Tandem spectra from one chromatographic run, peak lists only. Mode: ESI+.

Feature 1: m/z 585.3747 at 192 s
585.3727 / 100
202.1053 / 29
102.0893 / 25
385.2725 / 17
284.1838 / 16
123.1156 / 14
402.2094 / 8
302.1988 / 8
203.1106 / 7
184.1710 / 6

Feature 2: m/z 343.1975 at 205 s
202.1052 / 100
145.0475 / 67
143.0934 / 22
123.1147 / 16
203.1082 / 9
243.1411 / 6
228.1237 / 6
102.0916 / 6
146.0541 / 6
99.0433 / 5
184.1325 / 5
95.0851 / 5

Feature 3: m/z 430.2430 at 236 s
216.1211 / 100
159.0638 / 39
115.0373 / 16
217.1242 / 16
430.2444 / 12
123.1151 / 12
102.0909 / 9
242.1335 / 7
99.0428 / 5
176.0955 / 3
81.0682 / 3
124.1186 / 3
84.0796 / 3
298.2013 / 3

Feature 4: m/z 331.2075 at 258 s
331.2075 / 100
149.0105 / 13
202.1095 / 5

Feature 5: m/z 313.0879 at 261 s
156.0750 / 100
156.0080 / 44
108.0434 / 26
311.0815 / 17
154.0603 / 14
245.1052 / 10
159.0620 / 9
173.0569 / 9
130.9996 / 9
230.0775 / 9
218.0209 / 8
181.0474 / 7
313.0867 / 7
141.0526 / 6

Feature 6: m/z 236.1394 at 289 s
142.1211 / 100
136.0511 / 49
138.0487 / 11
124.1131 / 7
143.1245 / 4
137.0547 / 3
86.0599 / 3
123.1120 / 3

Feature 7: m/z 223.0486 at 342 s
149.0220 / 100
150.0252 / 14
121.0278 / 13
167.0321 / 3
130.9996 / 2

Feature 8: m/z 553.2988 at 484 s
553.2994 / 100
339.2882 / 45
215.0135 / 15
340.2935 / 8
493.2800 / 2
169.0125 / 2
289.0554 / 2

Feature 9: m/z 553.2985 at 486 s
553.2997 / 100
339.2889 / 43
215.0150 / 19
340.2939 / 12
107.0850 / 3
216.0196 / 2

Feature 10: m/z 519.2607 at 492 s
519.2598 / 100
363.1690 / 13
307.1095 / 7
251.0480 / 5
364.1739 / 4
308.1146 / 3
419.2365 / 2

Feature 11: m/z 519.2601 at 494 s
519.2620 / 100
363.1692 / 14
251.0457 / 8
364.1726 / 6
307.1065 / 6
308.1101 / 4
419.2356 / 4

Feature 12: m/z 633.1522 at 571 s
633.1528 / 100
357.0644 / 14
355.0687 / 9
373.1016 / 8
356.0669 / 7
299.0651 / 7
358.0665 / 7
300.0630 / 6
223.0632 / 6
285.0104 / 5
301.0570 / 5
225.0544 / 5
361.0250 / 5

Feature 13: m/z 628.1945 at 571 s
355.0688 / 100
223.0618 / 44
299.0616 / 38
285.0083 / 31
356.0702 / 30
359.0302 / 25
371.0988 / 19
225.0413 / 19
357.0681 / 15
300.0592 / 12
281.0507 / 12
429.0867 / 12
372.1015 / 11
224.0576 / 9

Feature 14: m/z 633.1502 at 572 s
633.1487 / 100
357.0665 / 19
299.0645 / 8
225.0557 / 7
356.0664 / 7
285.0091 / 6
355.0702 / 6
301.0580 / 5
359.0279 / 5
223.0608 / 5
361.0246 / 5
300.0530 / 4
287.0027 / 4
358.0691 / 4

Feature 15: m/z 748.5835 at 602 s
184.0713 / 100
605.5469 / 50
606.5565 / 24
185.0762 / 10
748.5834 / 9
309.2944 / 9
607.5593 / 9
604.5478 / 9
308.2925 / 8
95.0839 / 5
745.6247 / 5
745.4834 / 4

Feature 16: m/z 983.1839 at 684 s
983.1862 / 100
283.2624 / 9
311.2917 / 5
981.6810 / 5

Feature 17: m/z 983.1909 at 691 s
983.1856 / 100
283.2619 / 9

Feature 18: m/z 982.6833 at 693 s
982.6839 / 100
283.2589 / 6
311.2918 / 4

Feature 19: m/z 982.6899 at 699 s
982.6896 / 100
283.2652 / 6
311.2977 / 6

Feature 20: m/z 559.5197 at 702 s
559.5167 / 100
557.5014 / 9

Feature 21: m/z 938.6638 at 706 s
938.6623 / 100
283.2584 / 5

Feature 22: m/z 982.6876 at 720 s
982.6864 / 100
917.1454 / 7
283.2624 / 6
916.6474 / 5
980.2048 / 3
917.6413 / 3

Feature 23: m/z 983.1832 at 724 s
983.1863 / 100
283.2586 / 4
311.2917 / 4
226.9495 / 4
916.6391 / 3
917.1305 / 3
938.6570 / 3

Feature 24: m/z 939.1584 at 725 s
939.1619 / 100
283.2612 / 3
226.9472 / 3

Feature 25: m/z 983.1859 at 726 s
983.1843 / 100
916.6506 / 8
283.2617 / 6
917.6515 / 6
311.2943 / 5
917.1462 / 4

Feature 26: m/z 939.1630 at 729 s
939.1611 / 100
283.2642 / 5
226.9508 / 2

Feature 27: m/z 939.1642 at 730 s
939.1619 / 100
283.2625 / 3
226.9488 / 2
311.2921 / 2
284.2649 / 2
216.9169 / 2

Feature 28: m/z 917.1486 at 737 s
917.1455 / 100
283.2620 / 8
226.9520 / 4

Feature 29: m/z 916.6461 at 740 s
916.6469 / 100
283.2606 / 4
311.2893 / 4
226.9530 / 4

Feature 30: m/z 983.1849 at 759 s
983.1868 / 100
284.2669 / 3
981.6789 / 3

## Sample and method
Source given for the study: food metagenome
MS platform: maXis
Run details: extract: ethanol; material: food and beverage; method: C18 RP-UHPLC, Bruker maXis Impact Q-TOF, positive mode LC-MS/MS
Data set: Global Foodomics dataset 3500
Accession: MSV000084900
